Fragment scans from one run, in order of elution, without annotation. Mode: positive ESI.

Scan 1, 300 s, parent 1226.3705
      m/z abundance
 337.2535        61
 355.2632       574
 356.2661       155
 373.2734       999
 374.2768       267
 375.2805        39
 391.2839       719
 392.2868       201
 393.2914        29
 817.5809       117
 818.5839        62

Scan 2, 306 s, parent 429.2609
      m/z abundance
 145.1011        40
 148.1196        32
 159.1176        48
 161.1286        35
 166.0872        40
 183.1012        33
 199.1475        28
 239.1805        32
 263.0983        29
 317.0083        27
 337.2491        32
 355.2538        69
 356.2682        43
 429.2625       999

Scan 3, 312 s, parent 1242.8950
      m/z abundance
 355.2627       429
 356.2665       112
 373.2735       999
 374.2767       256
 391.2841       143
 426.3211       966
 427.3239       236
 431.2764       121
 799.5687        82
 817.5812       585
 818.5850       279
 819.5892        75
 834.6063        75
 839.5649        54

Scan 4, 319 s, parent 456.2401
      m/z abundance
 182.0971       147
 183.1025       999
 184.1058       131

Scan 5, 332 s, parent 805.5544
      m/z abundance
 120.0798       201
 136.0735       122
 197.1274        89
 298.1499        82
 409.1615       112
 410.1636       210
 411.2488       144
 412.2590       124
 413.2664       649
 414.2649       294
 415.2798       999
 416.2830       169
 512.2922        83
 524.2978        95

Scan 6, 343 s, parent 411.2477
      m/z abundance
 109.1007       135
 135.1160       105
 146.0651        63
 155.0813        62
 175.1553        91
 187.0265        56
 253.1185        67
 269.1893        76
 337.2061        68
 339.2293        65
 356.2618        56
 357.2331        70
 357.2860        75
 411.2504       999

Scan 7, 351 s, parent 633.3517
      m/z abundance
  85.0267        94
 121.0975       108
 130.0896       111
 133.1004        92
 135.1197        89
 144.1006       198
 164.0335       116
 175.1506        67
 183.0578        66
 246.0933        73
 386.1386        69
 504.3046       137
 615.3510        70
 633.3567       999

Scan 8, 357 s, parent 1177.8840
      m/z abundance
 339.2682        90
 340.2715        24
 357.2790       999
 358.2819       398
 359.2852        46
 375.2891       276
 376.2927        69
 393.2997        33
 767.5812        47
 768.5847        24
 785.5914       240
 786.5947       125
 787.5971        31

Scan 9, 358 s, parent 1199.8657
      m/z abundance
 415.2814       999
 416.2850       240
 417.2882        36
 433.2923       247
 434.2952        64
 807.5726       204
 808.5759       101
 809.5791        27

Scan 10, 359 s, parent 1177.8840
      m/z abundance
 339.2679       111
 340.2713        27
 357.2791       999
 358.2819       447
 359.2850        53
 375.2890       299
 376.2922        69
 393.2998        32
 767.5807        51
 768.5848        24
 785.5911       234
 786.5947       123
 787.5972        31

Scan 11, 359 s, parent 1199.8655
      m/z abundance
 413.2654        35
 415.2814       999
 416.2851       245
 417.2889        33
 433.2920       247
 434.2952        61
 807.5725       192
 808.5756        91
 809.5796        24

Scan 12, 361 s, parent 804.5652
      m/z abundance
 213.1233        33
 337.2565        28
 355.2662       104
 357.2818       167
 358.2743        70
 403.1958        30
 409.3071        28
 410.3270        40
 413.2666       999
 414.2703       369
 415.2838       987
 416.2919        64
 433.2912       288
 709.2276        29

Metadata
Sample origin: Mus musculus
Mass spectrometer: impact
Run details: method: C18 RP-UHPLC, Bruker Maxis Impact, positive ESI; extract: methanol-water (1:1); health: healthy; material: caecum tissue
Project: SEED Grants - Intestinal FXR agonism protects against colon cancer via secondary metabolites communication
